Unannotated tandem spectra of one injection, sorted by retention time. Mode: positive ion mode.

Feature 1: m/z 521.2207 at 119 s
<MZ>521.2143 519.2156 518.2337 501.2068 495.2073 477.1976 413.1552 402.0539 399.1359 392.1552 367.1282 343.1000 335.0910 326.1201 325.0923 317.0988 308.6652 300.0962 299.0880 281.0738 278.9256 271.0963 262.1261 261.2435 261.1234 253.0885 235.0737 233.1279 196.0651 188.1082 155.0806 137.0794 136.0749 133.9975 113.0753 107.0497</MZ>
<intensity>9.5 2.7 1.7 2.7 4.0 2.3 1.4 1.4 1.6 1.5 1.8 2.4 2.3 1.4 1.6 1.5 1.4 1.7 2.4 2.1 1.5 1.8 14.3 1.6 100.0 1.6 3.2 5.1 1.4 2.0 5.5 3.8 12.0 1.4 3.1 3.4</intensity>

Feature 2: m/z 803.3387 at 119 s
<MZ>605.1879 559.1884 543.2161 542.7090 542.2029 541.1984 540.7122 540.2278 430.6584 411.1569 410.6575 410.1526 406.1224 386.1212 369.1078 364.0823 363.0862 346.0793 345.0742 339.0859 336.0893 335.0955 318.0811 317.0797 300.0747 299.0674 299.0078 287.0574 284.1078 283.1032 282.0941 281.1002 280.0951 262.1256 185.1174 138.9893</MZ>
<intensity>30.8 9.6 16.7 10.8 12.6 41.0 21.9 9.6 9.6 19.8 19.8 34.8 10.3 10.3 13.4 16.7 66.6 24.6 70.6 10.2 18.1 26.0 18.6 38.9 12.0 47.7 11.9 10.3 18.6 100.0 19.4 18.1 60.9 14.6 11.2 10.8</intensity>

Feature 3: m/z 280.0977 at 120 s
<MZ>280.0941 262.1190 261.1172 253.0293 252.0741 242.0489 234.0777 229.0506 219.1089 212.0620 210.0007 204.1073 202.0116 201.0058 195.0742 193.0282 188.1078 187.0829 179.1416 167.0467 164.9825 162.0331 161.0238 155.0830 147.0400 140.0306 136.0726 136.0510 136.0208 135.1194 132.0807 124.0039 123.0550 119.0503 113.0732 107.0502</MZ>
<intensity>100.0 12.4 18.9 16.2 14.1 15.1 18.2 14.1 30.8 13.9 14.6 18.4 15.1 13.1 17.7 13.4 14.1 13.9 14.1 12.4 24.7 16.7 13.1 17.2 13.4 21.0 13.4 20.2 15.1 13.1 13.9 13.4 13.1 13.6 14.1 15.7</intensity>

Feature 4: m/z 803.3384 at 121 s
<MZ>666.2930 648.6423 645.0081 644.0156 609.1888 606.1978 605.1794 546.1404 541.7145 541.2222 541.1873 540.7135 540.2133 525.0287 449.2961 429.0819 412.1362 411.1466 410.6528 410.1539 363.0824 345.0742 335.0910 333.0659 318.0902 300.0720 286.1130 284.1100 283.1037 282.0932 281.0976 280.0951 261.1219 213.0630 197.0834 107.0461</MZ>
<intensity>8.6 8.8 9.3 8.1 7.8 15.5 24.4 10.2 8.0 9.5 10.3 8.9 19.3 8.6 7.7 9.5 9.3 9.7 22.2 45.9 29.8 39.5 15.9 8.5 8.0 12.8 9.2 31.7 100.0 15.2 8.4 69.8 15.1 8.8 8.1 11.4</intensity>

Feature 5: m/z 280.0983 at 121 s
<MZ>280.0956 278.2114 277.0309 273.1294 262.0385 261.1244 260.1156 259.0254 257.1614 253.0831 250.0811 237.1172 230.0064 220.9342 219.1226 216.0686 211.0399 207.1122 207.0406 196.0650 193.0199 181.0191 177.0514 168.0462 156.0350 155.0794 137.0766 137.0114 136.0766 127.8900 126.0914 126.0266 113.0668 107.0481 105.0316 99.0019</MZ>
<intensity>100.0 18.2 14.5 15.3 17.3 37.3 15.3 15.6 14.2 15.3 13.9 19.1 20.8 14.7 18.8 17.6 16.5 18.5 16.5 17.6 18.8 17.1 18.5 34.7 15.0 29.8 16.2 17.3 15.6 14.5 15.9 16.5 14.7 27.2 17.3 17.1</intensity>

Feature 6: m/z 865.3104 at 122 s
<MZ>694.1544 693.9656 630.0341 626.2283 609.1053 607.1937 606.2000 606.1276 605.1904 602.9079 601.1873 567.0851 559.1763 511.1720 508.5566 475.2712 461.0572 391.1232 389.0282 377.0089 366.0992 364.0989 363.0867 352.1157 347.0879 346.0775 345.1225 345.0777 343.1068 335.0897 317.0784 300.0823 299.0670 262.1287 261.1147 231.0731</MZ>
<intensity>9.1 9.7 9.9 10.4 8.9 28.0 18.6 9.9 28.4 9.1 10.8 8.9 10.9 9.6 10.6 10.8 10.3 10.1 14.4 9.9 8.9 14.7 100.0 13.3 12.3 21.7 9.2 24.1 13.8 12.6 12.1 9.1 32.8 8.7 9.1 9.6</intensity>

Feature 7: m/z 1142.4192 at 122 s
<MZ>955.2018 884.2820 883.3001 882.2946 858.1696 838.1326 787.0762 720.6082 710.0373 635.4456 626.1754 624.1913 623.1840 622.9109 622.1815 621.0546 544.2352 536.0577 529.5988 493.5444 491.0452 473.5416 471.5688 458.0920 382.0834 381.0789 380.0756 379.8351 363.0714 362.3315 362.1914 362.0649 320.2578 299.0799 285.0949 283.1024</MZ>
<intensity>5.9 8.2 9.3 14.7 5.9 8.5 6.9 7.2 6.4 7.5 9.3 7.8 32.0 7.0 83.3 8.7 5.7 6.6 8.7 8.5 7.4 5.7 6.4 7.1 17.1 17.1 100.0 5.8 20.5 5.6 5.8 54.1 5.6 9.4 6.2 5.6</intensity>

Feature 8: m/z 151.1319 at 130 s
<MZ>151.1297 149.1203 148.1143 136.9998 136.1066 135.1047 134.1173 134.0966 133.0064 132.0027 123.0881 122.0878 121.0849 120.0808 110.9754 108.0802 107.0894 107.0647</MZ>
<intensity>23.0 7.0 10.6 6.8 11.9 100.0 7.2 49.2 6.0 19.8 11.1 11.7 7.2 17.9 10.6 8.5 15.7 10.9</intensity>

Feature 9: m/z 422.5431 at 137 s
<MZ>414.9733 405.2924 405.1923 403.2676 395.2311 386.0154 382.2825 378.9667 377.0146 376.2210 375.9624 374.3319 367.1204 357.2166 356.7202 346.0807 332.2238 331.2199 319.1440 303.9455 301.0034 295.1948 272.0910 267.9508 267.0785 249.0750 239.0456 237.1600 236.8322 215.0108 197.0834 187.0285 161.0087 131.0002 112.9885 98.9761</MZ>
<intensity>75.9 51.7 51.7 65.5 52.9 81.6 55.2 100.0 68.9 51.7 59.8 48.3 62.1 50.6 55.2 63.2 44.8 50.6 68.9 67.8 67.8 58.6 60.9 67.8 49.4 55.2 49.4 50.6 47.1 71.2 57.5 74.7 46.0 87.4 52.9 54.0</intensity>

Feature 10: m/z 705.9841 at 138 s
<MZ>690.0131 657.9715 646.0145 645.0123 644.0084 632.3291 624.0440 622.0315 614.2441 611.4112 602.0197 594.0180 582.0186 557.9330 541.0041 535.9472 525.4803 505.1068 503.0692 494.1106 485.9867 469.3243 449.0051 448.9419 443.9883 414.1386 413.9767 409.0634 400.7977 366.0041 363.8636 351.9664 318.9876 309.9496 304.0115 204.9156</MZ>
<intensity>9.2 9.0 12.6 15.8 100.0 7.4 12.4 18.5 11.3 7.7 16.0 8.6 9.0 10.1 9.2 9.9 8.6 11.9 8.1 9.7 12.4 10.8 9.0 11.0 8.8 19.1 14.2 7.2 7.0 10.6 8.1 10.1 8.3 11.0 13.7 11.7</intensity>

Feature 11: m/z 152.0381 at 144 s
<MZ>150.1276 150.0136 148.1159 136.1083 136.0511 135.1041 135.0085 134.0944 132.0036 128.0477 122.0944 120.0789 110.9753 109.0070 107.0441</MZ>
<intensity>100.0 11.4 17.4 14.4 6.1 60.7 10.3 12.8 12.4 8.7 12.2 10.3 9.9 5.5 7.9</intensity>

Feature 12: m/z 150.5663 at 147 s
<MZ>148.1158 143.0755 136.1066 135.1703 135.1042 134.9413 134.0962 133.0959 132.0024 120.9994 120.0810 112.0259 110.9726 110.0776</MZ>
<intensity>8.9 4.0 6.6 3.2 100.0 7.0 46.7 7.1 9.6 5.6 9.6 10.5 9.3 5.4</intensity>

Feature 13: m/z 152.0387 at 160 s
<MZ>150.1271 146.0403 139.0057 138.0337 137.0441 136.1091 135.1047 134.0958 132.0013 128.0342 128.0184 126.0222 121.0871 120.0794 111.0109 107.0503 106.9821 106.0355 105.0667 100.9580 91.0533</MZ>
<intensity>100.0 3.2 6.3 8.6 8.9 21.2 54.2 47.5 8.4 6.5 7.7 7.6 6.8 11.5 5.6 5.2 5.2 6.6 6.5 5.2 8.2</intensity>

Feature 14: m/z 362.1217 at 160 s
<MZ>357.2356 337.0879 319.1263 318.9593 317.0783 314.1649 305.0674 303.2452 303.0648 299.1041 291.0748 290.0628 289.0841 287.0404 285.0573 273.9853 270.0825 269.0042 262.0869 259.0639 258.0783 257.0797 255.0600 251.0547 248.0738 245.0617 239.0642 237.0578 223.0413 219.0448 181.0969 141.9898 136.0696 135.0013 132.0387 105.0459</MZ>
<intensity>10.9 11.9 9.6 10.0 15.1 10.9 12.1 13.7 11.0 11.2 10.5 15.7 11.2 10.3 24.0 11.4 9.6 9.8 11.7 13.2 12.6 45.9 11.2 10.5 17.4 10.0 10.3 14.4 10.9 11.4 100.0 10.1 10.1 14.4 9.6 10.1</intensity>

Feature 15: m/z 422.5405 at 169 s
<MZ>415.9590 407.3628 403.1002 402.0739 393.9822 390.8598 377.0865 377.0130 365.1368 361.0487 345.1080 340.1973 339.2106 319.2545 318.9949 317.0713 313.2003 311.9502 291.0739 287.0103 277.1271 265.9578 263.9558 246.0785 239.0427 223.0575 210.8958 191.0207 184.9469 163.0049 149.0086 147.9586 144.1011 131.0064 116.9856 112.9929</MZ>
<intensity>46.9 47.9 57.3 56.2 47.9 42.7 43.8 100.0 41.7 45.8 40.6 44.8 41.7 70.8 51.0 59.4 58.3 56.2 67.7 42.7 67.7 76.0 47.9 59.4 67.7 52.1 56.2 45.8 42.7 51.0 58.3 61.5 47.9 78.1 55.2 55.2</intensity>

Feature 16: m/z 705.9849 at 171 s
<MZ>705.9820 646.0165 645.0141 644.8015 644.3317 644.0095 633.4911 623.6219 613.9289 613.2781 607.0251 602.0135 593.0294 583.9338 582.0261 537.9860 483.4370 477.3347 441.9320 441.2838 430.9808 422.8719 415.9554 415.4117 395.4611 386.1292 373.8857 365.1634 351.9517 337.2598 332.9500 320.9601 317.0218 257.0053 192.8073 130.0667</MZ>
<intensity>19.3 13.1 20.1 13.1 14.8 100.0 10.8 10.6 11.8 8.0 7.0 26.6 13.3 8.5 11.8 8.8 16.3 7.5 10.6 12.8 15.6 11.6 10.3 16.6 13.6 13.8 12.8 8.3 8.5 8.0 8.8 16.3 10.3 8.0 10.1 15.6</intensity>

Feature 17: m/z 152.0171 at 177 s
<MZ>152.0154 150.1266 150.0136 149.0086 137.1117 136.0047 135.9327 135.1037 134.9460 134.1312 134.0946 132.0030 122.0966 121.9954 121.0849 120.0838 119.0645 118.9700 110.9721 110.0130 107.0791</MZ>
<intensity>26.8 100.0 6.9 3.8 6.6 5.2 3.5 54.9 5.7 3.1 13.9 6.0 4.3 4.4 5.4 6.9 7.8 6.5 6.4 9.1 4.3</intensity>

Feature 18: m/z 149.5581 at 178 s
<MZ>148.0408 139.0620 136.1080 136.0301 135.1032 134.0960 132.0043 131.0014 128.9854 122.9910 122.9667 120.0817 119.0698 117.0264 106.0621 95.0713 67.8946</MZ>
<intensity>6.6 3.5 10.0 8.6 100.0 22.4 14.1 9.9 9.9 9.3 4.4 7.1 6.6 11.5 8.3 6.4 8.5</intensity>

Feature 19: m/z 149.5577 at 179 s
<MZ>138.0500 136.1055 135.9140 135.1047 134.0961 131.9997 131.0170 131.0011 128.9861 125.0054 122.0943 121.0895 120.0807 118.9699 112.9885 108.0801 106.0005 105.0132 92.0587 91.0608</MZ>
<intensity>3.4 20.8 3.5 100.0 31.3 8.0 7.8 6.7 7.6 4.9 5.3 8.3 18.9 4.9 7.5 14.9 5.6 5.4 7.0 7.6</intensity>

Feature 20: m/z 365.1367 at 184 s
<MZ>365.1350 363.2261 363.0744 346.1141 345.0732 344.9673 342.1122 341.1024 337.0969 336.0898 335.0949 335.0543 333.1386 323.0969 317.0853 306.1284 305.0848 300.0582 293.9601 287.0776 277.9127 277.0938 268.1301 235.0867 231.0943 226.9771 220.9076 220.0093 194.9936 194.1136 184.9414 178.0273 177.0170 170.0671 157.0535 147.0811</MZ>
<intensity>100.0 10.4 14.8 11.0 16.1 13.9 12.1 22.0 12.8 18.3 11.0 11.5 12.6 13.4 26.2 11.7 16.7 15.6 12.3 10.8 14.5 10.4 10.1 14.8 9.9 16.1 10.1 11.5 10.6 11.9 11.2 13.4 12.1 10.8 12.3 14.1</intensity>

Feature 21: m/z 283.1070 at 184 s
<MZ>283.1029 281.0935 267.0526 265.1018 264.9525 253.0484 250.1819 247.2317 247.0941 237.0981 229.2133 227.0851 225.0235 224.0751 223.0931 223.0199 221.0319 209.1105 193.9974 191.1719 181.1584 179.9497 178.9233 169.0720 167.0493 162.0483 151.0587 149.1348 135.1264 135.0894 130.9993 128.9636 122.0592 121.0937 112.9865 107.0853</MZ>
<intensity>100.0 12.3 10.2 18.4 8.0 14.9 8.2 10.6 8.4 7.8 9.0 12.7 11.5 10.8 10.6 10.6 13.7 8.2 8.2 8.6 9.0 9.4 9.0 9.6 11.7 7.8 9.6 10.0 12.1 11.0 12.7 11.0 9.0 9.8 8.4 12.5</intensity>

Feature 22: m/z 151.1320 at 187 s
<MZ>151.1316 136.1086 135.1042 134.9808 134.0971 132.0023 131.0035 130.0690 124.0705 122.1010 121.0843 120.0801 119.0460 117.0631 116.0533 107.0462 104.0549 91.0552 90.9375</MZ>
<intensity>27.3 12.5 100.0 4.5 32.0 14.3 7.2 8.3 6.9 6.9 6.7 10.2 6.3 8.0 5.6 5.8 9.9 8.5 6.0</intensity>

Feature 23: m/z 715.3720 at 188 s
<MZ>524.2466 523.2413 509.2169 507.2393 507.2013 506.2366 505.2318 505.0713 504.6524 504.2308 495.2499 477.2336 433.1693 426.1768 333.1274 332.1733 332.1241 331.1179 317.0963 315.1031 314.1080 313.1069 304.1176 299.0920 297.0661 296.1003 295.1780 295.0957 294.0264 286.1154 285.1129 268.1032 267.1048 263.0900 251.0624 249.0911</MZ>
<intensity>13.5 63.5 3.5 5.2 4.1 34.0 99.8 2.8 3.0 4.0 3.3 6.1 3.2 2.8 4.3 3.0 13.0 74.0 3.2 4.3 15.9 100.0 3.7 4.7 12.5 12.3 2.8 56.6 3.2 3.4 13.0 3.9 5.5 2.8 3.1 11.2</intensity>

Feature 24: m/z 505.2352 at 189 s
<MZ>505.2343 489.2493 478.2349 433.1643 355.1172 332.1218 331.1165 315.1244 314.1018 313.1073 304.1365 303.1208 297.0591 295.0993 294.0932 293.2065 285.1140 268.1047 267.1030 251.0884 251.0610 250.0907 249.0899 240.0591 221.9709 211.0450 195.0344 188.0124 187.0068 177.0224 169.0927 149.0112 141.9637 131.0004 112.9907 107.9644</MZ>
<intensity>33.8 25.6 12.3 11.8 14.0 20.0 87.1 11.2 17.3 100.0 13.1 22.9 37.5 63.0 12.9 20.0 30.4 28.2 43.1 13.8 12.7 11.8 42.9 11.9 14.6 11.6 12.1 11.6 15.3 12.5 13.2 11.4 11.2 21.6 12.1 10.8</intensity>

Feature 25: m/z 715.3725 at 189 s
<MZ>644.0181 549.2379 526.2472 524.2537 523.2423 507.3983 507.1998 506.9737 506.2350 505.2319 487.9016 483.1305 463.2821 433.1772 416.1518 402.0299 346.9922 334.0897 332.1326 331.1169 327.0389 315.1022 314.1072 313.1063 304.1281 297.0638 296.1014 295.0926 295.0462 285.1104 283.0656 279.0505 252.0679 223.0271 195.0137 190.0372</MZ>
<intensity>14.4 17.2 12.9 24.7 73.1 12.0 15.7 12.5 26.0 77.0 12.5 12.5 12.7 14.4 12.5 15.3 11.8 13.1 18.7 80.0 12.5 15.9 25.0 100.0 13.1 29.5 17.4 76.8 13.8 12.0 23.7 26.2 13.8 12.3 12.3 13.3</intensity>

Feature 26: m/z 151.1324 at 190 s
<MZ>151.1292 148.1183 144.9959 138.0898 137.1559 136.1067 135.1306 135.1045 134.0977 134.0067 132.0030 120.0826 117.0674 116.9985 110.0004 106.0621 93.0697</MZ>
<intensity>15.7 4.2 4.1 3.3 2.9 12.4 5.5 100.0 22.6 4.8 15.1 5.7 4.7 4.7 4.1 3.7 4.2</intensity>

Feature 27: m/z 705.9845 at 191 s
<MZ>705.9802 703.9893 685.9730 665.9595 657.9412 646.0109 645.0114 644.0076 622.0245 616.1250 603.0386 602.0299 597.9536 594.8917 586.5045 583.9336 582.0120 567.5168 548.9814 545.9315 538.0043 532.4241 516.7941 500.0743 499.4470 496.9949 485.8992 464.0193 459.9342 454.1182 423.9897 371.1201 354.9598 317.0039 268.9814</MZ>
<intensity>16.7 6.2 13.7 8.1 6.5 12.7 46.3 100.0 8.8 7.9 10.2 13.4 13.9 6.5 12.3 14.4 10.4 11.8 10.2 10.9 7.2 13.9 10.4 14.4 15.1 8.3 8.6 9.5 15.3 10.7 10.9 6.5 7.2 13.4 10.0</intensity>

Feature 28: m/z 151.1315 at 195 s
<MZ>151.1301 149.0572 146.9966 143.1565 140.0330 136.1096 135.1037 134.9391 134.0969 133.0983 133.0822 132.0510 132.0053 130.0154 126.9981 122.0987 120.0799 119.0742 118.0686 115.0093 111.0111 107.0729 95.0656 93.0659 88.0103</MZ>
<intensity>28.1 7.3 5.2 3.7 3.1 12.1 100.0 5.2 35.5 7.7 6.2 7.6 8.4 8.2 8.5 4.8 17.1 6.9 8.2 5.0 6.2 6.8 5.6 7.8 6.4</intensity>

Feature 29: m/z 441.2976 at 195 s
<MZ>441.2910 403.2958 402.4729 397.0573 384.1098 383.0262 365.1327 359.2394 357.0663 350.1021 341.9834 339.9512 336.0582 334.0437 331.1221 303.1481 295.1077 294.1854 273.0406 267.0445 259.0222 252.1358 251.9889 251.1422 235.1295 234.1247 233.1245 233.0878 230.0970 228.0518 214.9146 211.1385 206.9720 193.9944 188.0342 138.9846</MZ>
<intensity>10.0 7.3 10.4 5.4 7.1 6.3 8.2 6.9 6.9 6.1 6.9 6.5 5.4 6.2 7.3 6.2 6.3 6.9 9.6 9.3 5.9 8.6 6.6 17.7 5.4 11.9 100.0 7.4 9.8 6.5 5.9 8.0 9.0 5.9 7.4 8.8</intensity>

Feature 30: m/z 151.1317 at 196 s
<MZ>151.1314 149.0564 148.1111 137.1070 136.1107 135.1039 135.0015 134.0978 131.9985 125.1591 120.0814 115.9397 114.9902 110.0109 107.0750 105.0622 95.0501</MZ>
<intensity>42.7 11.6 8.5 9.8 7.6 100.0 8.5 24.4 6.3 4.5 25.4 6.5 8.1 11.1 9.3 9.6 6.6</intensity>

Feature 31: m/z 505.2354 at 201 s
<MZ>496.2287 477.2345 459.2303 431.9645 426.1767 399.2216 335.1214 332.1149 331.1181 315.0861 314.1099 313.1065 305.1196 304.1257 303.1220 297.0954 297.0426 296.1343 296.0988 295.1523 295.0947 293.1343 293.0898 286.1137 285.1142 269.1306 267.1011 251.0974 250.0939 249.0889 233.1167 219.1012 211.1433 207.0494 193.1279 134.9761</MZ>
<intensity>5.7 6.0 5.5 6.0 5.3 5.3 5.3 7.3 48.7 5.9 12.1 100.0 5.8 11.0 23.6 5.6 5.7 5.6 11.7 5.5 75.4 5.8 7.5 8.1 27.1 9.5 35.0 6.1 9.0 41.3 5.4 5.4 8.5 5.9 11.9 6.3</intensity>

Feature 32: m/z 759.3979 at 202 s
<MZ>715.4959 590.2699 569.2654 568.2679 567.2677 551.2749 550.2546 549.3291 549.2573 541.5414 531.2078 504.1949 495.2454 484.1416 440.6735 375.1444 359.1226 357.2996 357.1320 342.0332 339.1256 331.2104 329.1423 315.0898 313.1006 311.1211 303.1247 293.1130 286.1107 285.1142 283.0757 267.1010 250.0934 249.0876 233.1189 183.1514</MZ>
<intensity>12.9 12.7 18.7 33.4 46.7 21.8 51.9 14.1 100.0 12.7 12.5 13.5 23.0 12.9 12.9 45.7 13.1 16.6 54.8 17.6 25.7 17.2 17.2 12.2 13.1 20.5 49.8 31.5 22.2 49.0 13.5 64.1 14.3 18.5 16.0 13.1</intensity>

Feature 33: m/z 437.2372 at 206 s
<MZ>437.2366 433.3762 418.0482 408.0178 397.8629 380.9183 366.9987 361.0298 353.0165 352.9604 345.1079 335.2125 327.9250 325.2599 324.8940 321.9877 316.1931 314.9062 299.0939 295.9153 295.0976 285.0312 266.9681 265.1114 250.9665 250.9412 246.8783 240.0345 232.9760 224.0484 212.0013 209.0761 208.9955 191.9570 172.9498 131.0695</MZ>
<intensity>100.0 4.7 5.1 5.9 6.6 5.8 6.4 4.4 5.0 7.0 3.9 6.6 5.3 5.1 5.8 5.5 6.0 4.3 5.7 5.5 3.8 4.5 7.9 3.7 6.5 5.2 8.3 7.3 5.2 8.9 6.0 7.3 6.9 4.6 4.6 6.5</intensity>

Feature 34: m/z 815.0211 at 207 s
<MZ>740.9992 725.0229 723.9515 722.9692 702.9565 682.9594 679.8829 665.4461 660.5267 649.3728 645.0129 644.0070 638.0926 621.8240 591.4406 577.0720 557.8675 551.0211 535.7816 477.9435 462.0023 460.2501 435.1429 426.4315 426.0453 409.9698 406.3832 376.0128 365.1291 364.9807 350.9592 330.9810 314.9062 199.0582 198.0517 194.0943</MZ>
<intensity>10.4 11.1 10.0 36.5 10.7 11.8 14.9 14.2 10.9 14.9 22.0 100.0 10.0 12.9 11.8 13.1 9.8 9.8 13.3 9.8 11.3 14.0 11.6 13.1 10.0 12.9 12.0 12.2 16.9 10.0 11.1 10.7 14.4 10.0 48.0 13.8</intensity>

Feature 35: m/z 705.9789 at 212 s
<MZ>657.8546 645.9968 645.0103 644.0102 636.9570 630.0245 623.0455 622.0673 622.0276 617.0048 602.1219 581.9877 555.4823 532.9616 526.4940 513.0143 499.5182 479.9776 478.3265 476.9782 476.0051 470.9039 469.0315 459.9428 454.9967 453.4782 421.0894 420.9995 415.4684 410.9778 388.0086 352.8819 337.0405 336.0256 321.1277 307.9839</MZ>
<intensity>8.1 13.5 22.8 100.0 9.3 8.7 9.3 10.8 8.5 11.8 8.1 9.8 8.5 10.6 11.4 7.9 12.7 14.1 14.9 10.2 8.7 10.2 8.5 7.7 12.9 7.9 11.0 10.2 10.6 10.8 14.3 7.7 14.5 8.7 9.1 12.2</intensity>

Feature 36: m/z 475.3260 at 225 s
<MZ>475.3244 453.4315 453.0798 453.0459 452.5476 433.2684 431.0385 413.0420 398.2838 395.0890 393.0544 391.1510 391.0762 387.0956 381.2757 369.0641 343.1844 334.9247 322.1269 300.0583 299.0491 292.1273 290.0188 283.0657 268.1140 267.1130 246.1284 245.1286 234.9404 233.1319 233.0043 232.0938 229.0839 229.0357 223.9709 213.0312</MZ>
<intensity>100.0 6.5 9.0 8.6 10.5 5.5 5.5 7.0 7.2 8.1 6.7 8.1 5.5 10.5 5.5 6.9 7.2 6.7 6.0 6.4 12.3 5.9 7.7 6.9 5.8 15.1 5.4 15.7 5.4 5.2 7.3 7.3 6.0 7.4 11.0 5.2</intensity>

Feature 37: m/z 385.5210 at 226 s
<MZ>364.0786 345.0541 319.0937 318.0555 317.0576 302.0905 301.0867 299.0468 297.0495 284.0777 283.0740 266.0952 265.1033 264.1012 246.1221 245.1281 228.0807 227.0759 218.0655 217.1333 216.0716 213.0757 202.1220 201.1363 199.0638 193.0062 174.1348 172.1119 168.0592 160.0507 154.0730 142.0420 140.0667 136.0079 120.0789 119.0721</MZ>
<intensity>2.2 5.8 7.1 2.0 3.2 2.0 15.0 4.0 1.7 4.2 13.1 5.8 10.1 100.0 2.5 4.2 2.7 2.5 3.2 1.7 1.7 1.9 1.9 1.9 7.2 1.6 1.6 3.2 1.8 4.6 3.4 1.7 1.8 1.8 3.9 1.7</intensity>

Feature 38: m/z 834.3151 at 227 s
<MZ>606.1671 592.1957 591.1961 590.1934 589.1656 545.1643 544.1735 543.1684 541.1658 527.1927 498.1892 365.0820 364.0811 349.0529 347.0566 346.0702 345.0529 344.0555 343.0594 343.0112 334.0112 319.0979 318.0574 317.0598 315.0576 301.0836 299.0446 284.0812 283.1025 283.0748 267.1112 243.0037 236.0613 220.0419 175.9992 173.1167</MZ>
<intensity>8.9 14.8 29.9 88.7 26.5 10.9 14.2 31.7 7.1 10.7 7.4 20.4 100.0 8.5 8.9 77.5 93.9 10.5 7.4 7.1 7.1 13.7 21.8 40.7 10.8 27.3 30.8 10.8 7.0 13.3 8.6 8.0 7.6 8.3 7.5 8.1</intensity>

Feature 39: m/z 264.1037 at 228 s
<MZ>264.1008 258.0623 256.0775 246.0851 245.1254 227.1124 221.0333 217.1476 204.0676 201.1394 200.0659 199.1227 199.0598 191.0208 181.9897 177.0197 175.0262 174.9867 172.0271 169.0573 167.9935 163.0429 161.0012 160.0535 155.0844 151.0440 149.1301 143.0780 138.0547 136.0058 129.0540 125.0706 124.0420 120.0796 112.0239 105.9945</MZ>
<intensity>100.0 4.8 4.8 5.6 13.2 4.2 4.7 4.9 4.1 4.8 5.6 4.0 5.2 4.0 4.1 9.3 6.1 4.6 4.0 12.0 4.4 4.2 4.2 4.2 4.0 8.3 4.0 4.5 5.7 5.9 5.0 4.1 6.3 4.1 4.9 4.4</intensity>

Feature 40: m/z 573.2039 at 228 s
<MZ>573.1962 571.4015 527.1961 512.1671 480.2433 417.1005 383.0068 373.1125 370.1047 347.0890 335.0703 331.1185 331.0779 330.0840 329.1682 329.0797 328.0691 327.1481 327.0641 321.1168 320.0977 319.0944 313.1133 305.1268 303.0892 302.1545 302.0851 301.0846 284.0733 283.0775 281.0402 222.0509 208.0872 177.0091 166.9824 131.0718</MZ>
<intensity>8.8 8.8 15.0 10.6 9.9 11.7 10.2 9.1 10.0 35.4 11.3 8.8 8.6 21.0 9.1 70.6 11.7 12.8 9.3 10.9 17.2 34.9 16.8 9.1 11.3 8.4 14.4 100.0 14.1 43.4 9.7 8.9 9.5 12.4 9.3 10.8</intensity>

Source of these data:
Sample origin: Streptococcus mutans
MS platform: maXis
Material: biofilm extract
Title: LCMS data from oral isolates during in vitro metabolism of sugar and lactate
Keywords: oral bacteria
Repository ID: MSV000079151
